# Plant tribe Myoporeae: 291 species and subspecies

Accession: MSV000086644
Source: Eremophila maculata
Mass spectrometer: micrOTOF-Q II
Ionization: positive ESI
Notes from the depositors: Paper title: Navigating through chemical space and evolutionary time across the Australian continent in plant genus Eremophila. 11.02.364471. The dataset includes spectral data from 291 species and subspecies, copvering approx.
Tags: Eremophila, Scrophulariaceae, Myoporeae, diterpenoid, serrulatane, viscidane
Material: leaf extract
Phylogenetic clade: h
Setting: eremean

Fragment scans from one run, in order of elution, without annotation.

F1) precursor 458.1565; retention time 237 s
4-15%	297.1172; 91.0379; 97.0280; 158.0632; 146.0512
15-50%	163.0587; 127.0387
above 50% of base peak	145.0491; 85.0285; 296.1130

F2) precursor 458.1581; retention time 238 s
4-15%	297.1160; 97.0287; 158.0605; 91.0398; 134.0583
15-50%	163.0598; 127.0393
above 50% of base peak	145.0492; 296.1106; 85.0283

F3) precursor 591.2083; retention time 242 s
4-15%	296.1106; 91.0396; 164.0629; 97.0306; 146.0513
15-50%	85.0289; 325.1121; 127.0393
above 50% of base peak	163.0601; 145.0495

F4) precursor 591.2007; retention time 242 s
below 4%	97.0301; 91.0423
4-15%	164.0629; 296.1121; 146.0543
15-50%	85.0283; 127.0379; 325.1140
above 50% of base peak	163.0606; 145.0498

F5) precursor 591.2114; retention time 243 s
4-15%	127.0394; 91.0382; 164.0608; 296.1125; 146.0549; 97.0287
15-50%	85.0279; 325.1109
above 50% of base peak	163.0608; 145.0498

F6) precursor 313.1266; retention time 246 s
4-15%	69.0331; 107.0477; 61.0266; 116.0497; 99.0482; 109.0318
15-50%	127.0381; 145.0491; 97.0257
above 50% of base peak	85.0288

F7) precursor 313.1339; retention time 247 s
4-15%	69.0354; 109.0300; 107.0486; 115.0354; 70.0434
15-50%	97.0283; 145.0476; 127.0395; 61.0289
above 50% of base peak	85.0284

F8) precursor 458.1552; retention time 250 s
4-15%	297.1196; 158.0587; 134.0603
15-50%	163.0603; 127.0395; 97.0275; 91.0393
above 50% of base peak	145.0494; 85.0286; 296.1116

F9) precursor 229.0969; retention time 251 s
4-15%	71.0117
15-50%	109.0644; 105.0697; 135.0810; 161.0623; 79.0557; 151.0792
above 50% of base peak	81.0701; 111.0436; 133.0646

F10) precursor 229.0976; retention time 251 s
15-50%	105.0693; 135.0785; 109.0648; 161.0593; 137.0578; 151.0760; 179.0746
above 50% of base peak	81.0704; 111.0435; 133.0651

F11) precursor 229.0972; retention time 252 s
4-15%	151.0755; 93.0705
15-50%	133.0664; 105.0702; 109.0639; 161.0612; 135.0812; 179.0728
above 50% of base peak	81.0699; 111.0424

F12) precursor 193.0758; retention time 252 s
4-15%	177.0579; 104.0586; 163.0378
15-50%	161.0585; 133.0657; 103.0567; 79.0531; 115.0502; 77.0382
above 50% of base peak	105.0685

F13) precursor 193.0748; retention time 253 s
4-15%	118.0408; 134.0659; 163.0395
15-50%	133.0663; 103.0549; 77.0400; 106.0723
above 50% of base peak	105.0699; 161.0575; 79.0541

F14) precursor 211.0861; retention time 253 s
4-15%	134.0646
15-50%	179.0721; 79.0527; 146.0340; 93.0685
above 50% of base peak	135.0812; 81.0697; 161.0600; 105.0703; 133.0645

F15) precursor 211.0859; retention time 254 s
15-50%	125.0240; 146.0364; 138.0300; 77.0377
above 50% of base peak	135.0800; 105.0699; 81.0702; 161.0597; 179.0688; 133.0659

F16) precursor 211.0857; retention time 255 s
15-50%	79.0545; 179.0703; 93.0692; 125.0270; 151.0766
above 50% of base peak	135.0789; 81.0691; 133.0641; 105.0713; 161.0583

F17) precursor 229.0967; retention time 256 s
15-50%	109.0647; 161.0609; 135.0801; 137.0592; 151.0777; 79.0555
above 50% of base peak	81.0694; 133.0650; 111.0444; 105.0704

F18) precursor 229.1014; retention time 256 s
4-15%	161.0610; 151.0762; 135.0803; 83.0510; 79.0549
15-50%	133.0651; 111.0447; 105.0684; 109.0642
above 50% of base peak	81.0694

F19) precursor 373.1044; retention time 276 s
below 4%	159.0241
4-15%	141.0185; 106.0362; 180.0723; 197.0870; 113.0263; 71.0338; 77.0385
15-50%	179.0714
above 50% of base peak	105.0335

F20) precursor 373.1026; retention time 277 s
below 4%	131.0330; 73.0276
4-15%	197.0782; 141.0211; 85.0325; 113.0213; 180.0691; 123.0465
15-50%	179.0722
above 50% of base peak	105.0335

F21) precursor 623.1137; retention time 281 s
4-15%	272.0637; 163.0439; 147.0614; 164.0419
15-50%	623.1157; 447.0952
above 50% of base peak	271.0595

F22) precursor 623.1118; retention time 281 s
below 4%	181.0440; 123.0093
4-15%	163.0409; 273.0708; 447.0823
15-50%	272.0625; 623.1199
above 50% of base peak	271.0591

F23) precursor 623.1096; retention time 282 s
below 4%	113.0399; 273.0816; 141.0111
4-15%	447.0945; 163.0431
15-50%	272.0588
above 50% of base peak	271.0597

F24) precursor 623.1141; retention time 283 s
below 4%	448.0930; 271.2569
4-15%	447.1017; 163.0382; 447.1587; 447.2192
15-50%	272.0632
above 50% of base peak	271.0589

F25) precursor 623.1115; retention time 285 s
below 4%	163.0425
4-15%	447.0994; 448.1069
15-50%	272.0633
above 50% of base peak	271.0600

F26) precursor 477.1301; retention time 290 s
4-15%	325.0936; 153.0582; 177.0544; 164.0379; 97.0328; 181.0505; 249.1143; 123.0422; 326.0903
above 50% of base peak	163.0389

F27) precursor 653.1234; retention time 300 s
4-15%	477.0959; 303.0445; 168.0564; 552.1799; 303.1024
15-50%	302.0715
above 50% of base peak	301.0714

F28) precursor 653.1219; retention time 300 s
4-15%	477.1004; 285.0286
15-50%	302.0820
above 50% of base peak	301.0695

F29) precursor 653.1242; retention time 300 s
4-15%	302.0733; 477.1058; 303.0692; 478.1770
above 50% of base peak	301.0686

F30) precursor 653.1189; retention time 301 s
4-15%	477.0996
15-50%	302.0702
above 50% of base peak	301.0717
